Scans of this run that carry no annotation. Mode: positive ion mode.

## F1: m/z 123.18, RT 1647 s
Ion m/z | 56.72 | 70.67 | 73.57 | 74.57 | 79.64 | 82.50 | 91.43 | 99.36 | 100.35 | 101.34 | 101.34 | 110.26 | 111.26 | 123.18 | 123.27
RA | 38 | 3 | 20 | 4 | 7 | 44 | 5 | 3 | 70 | 4 | 3 | 100 | 4 | 3 | 5

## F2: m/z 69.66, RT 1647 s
Ion m/z | 54.74 | 55.73 | 56.72 | 56.83 | 58.70 | 58.76 | 64.22 | 66.69 | 67.18 | 67.64
RA | 5 | 12 | 100 | 3 | 9 | 3 | 6 | 7 | 24 | 2

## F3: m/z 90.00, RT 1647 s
Ion m/z | 54.74 | 56.72 | 58.70 | 67.18 | 69.67 | 72.14 | 72.58 | 73.57 | 76.11 | 76.60 | 77.09 | 78.59 | 79.09 | 79.58 | 82.50 | 83.55 | 84.04 | 84.54 | 86.02 | 87.01 | 87.52 | 88.01
RA | 18 | 61 | 23 | 37 | 36 | 73 | 14 | 41 | 10 | 12 | 84 | 77 | 7 | 16 | 39 | 100 | 13 | 27 | 54 | 10 | 63 | 7

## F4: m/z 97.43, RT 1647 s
Ion m/z | 50.82 | 52.75 | 56.72 | 57.72 | 58.70 | 60.68 | 68.62 | 70.16 | 70.60 | 72.58 | 73.57 | 82.49 | 83.49 | 84.48
RA | 20 | 25 | 65 | 22 | 100 | 13 | 8 | 16 | 8 | 14 | 6 | 8 | 7 | 10

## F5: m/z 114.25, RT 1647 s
Ion m/z | 54.74 | 56.72 | 57.71 | 58.70 | 73.57 | 87.51 | 90.49 | 91.43 | 99.41 | 100.35 | 100.40 | 101.34
RA | 2 | 38 | 3 | 16 | 100 | 4 | 3 | 8 | 3 | 3 | 4 | 10

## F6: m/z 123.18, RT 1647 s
Ion m/z | 56.72 | 70.67 | 73.57 | 77.64 | 82.49 | 83.61 | 91.01 | 96.39 | 100.35 | 101.34 | 110.26 | 114.25 | 121.32 | 123.18 | 123.31 | 123.32
RA | 39 | 4 | 29 | 7 | 48 | 5 | 2 | 4 | 61 | 12 | 100 | 8 | 4 | 4 | 10 | 10

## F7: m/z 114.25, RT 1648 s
Ion m/z | 54.74 | 55.81 | 56.72 | 58.70 | 62.66 | 72.57 | 73.57 | 74.57 | 81.56 | 82.06 | 84.47 | 86.51 | 91.43 | 100.40 | 100.90 | 101.34 | 102.33 | 114.38
RA | 14 | 5 | 16 | 22 | 10 | 10 | 100 | 6 | 4 | 4 | 4 | 9 | 4 | 5 | 5 | 23 | 6 | 4

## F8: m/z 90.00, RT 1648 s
Ion m/z | 55.73 | 56.72 | 58.70 | 66.19 | 67.18 | 69.66 | 72.14 | 72.58 | 73.57 | 76.60 | 77.09 | 78.59 | 79.09 | 79.58 | 81.06 | 82.49 | 83.54 | 84.04 | 86.02 | 87.01 | 87.52 | 88.01
RA | 6 | 57 | 28 | 6 | 15 | 33 | 34 | 7 | 17 | 6 | 39 | 100 | 13 | 9 | 5 | 51 | 70 | 12 | 45 | 5 | 35 | 6

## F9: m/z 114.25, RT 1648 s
Ion m/z | 54.74 | 56.72 | 58.70 | 71.60 | 72.57 | 73.57 | 81.56 | 83.54 | 86.52 | 90.45 | 91.43 | 92.41 | 101.34 | 114.24 | 114.25 | 114.38
RA | 11 | 26 | 7 | 4 | 4 | 100 | 16 | 5 | 10 | 6 | 34 | 4 | 47 | 4 | 4 | 6

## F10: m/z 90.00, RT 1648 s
Ion m/z | 56.72 | 58.26 | 58.70 | 67.18 | 69.66 | 71.15 | 72.14 | 72.57 | 73.57 | 76.11 | 76.60 | 77.09 | 78.59 | 79.09 | 79.58 | 82.50 | 83.54 | 86.02 | 86.51 | 87.01 | 87.52 | 89.98
RA | 67 | 11 | 24 | 28 | 39 | 12 | 27 | 9 | 20 | 27 | 10 | 51 | 87 | 7 | 14 | 41 | 100 | 33 | 11 | 4 | 20 | 6

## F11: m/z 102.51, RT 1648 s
Ion m/z | 50.33 | 55.29 | 57.74 | 58.83 | 59.27 | 59.82 | 60.82 | 61.69 | 61.75 | 64.22 | 69.18 | 70.68 | 72.72 | 74.72 | 79.60 | 83.05 | 102.51
RA | 37 | 47 | 9 | 68 | 20 | 11 | 14 | 9 | 8 | 11 | 26 | 10 | 10 | 22 | 14 | 18 | 100

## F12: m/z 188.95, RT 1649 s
Ion m/z | 55.84 | 57.74 | 71.70 | 91.53 | 100.47 | 104.32 | 106.29 | 107.26 | 116.32 | 117.32 | 118.32 | 120.20 | 120.67 | 122.20 | 132.12 | 142.15 | 143.15 | 144.15 | 152.13 | 153.97 | 171.02 | 188.95
RA | 12 | 6 | 6 | 11 | 6 | 11 | 7 | 6 | 13 | 10 | 11 | 5 | 6 | 8 | 15 | 7 | 8 | 12 | 7 | 5 | 42 | 100

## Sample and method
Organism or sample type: Pseudomonas aeruginosa
Instrument: timsTOF Pro
Preparation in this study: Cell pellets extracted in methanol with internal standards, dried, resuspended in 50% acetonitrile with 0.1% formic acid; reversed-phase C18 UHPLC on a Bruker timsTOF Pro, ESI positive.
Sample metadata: strain: isolate MHH16050; material: bacterial cell pellet; medium: LB medium; method: reversed-phase C18 LC-MS, ESI positive, timsTOF Pro; extract: methanol; time: grown to OD600 about 2
Study: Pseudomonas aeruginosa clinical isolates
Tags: Pseudomonas aeruginosa
Accession: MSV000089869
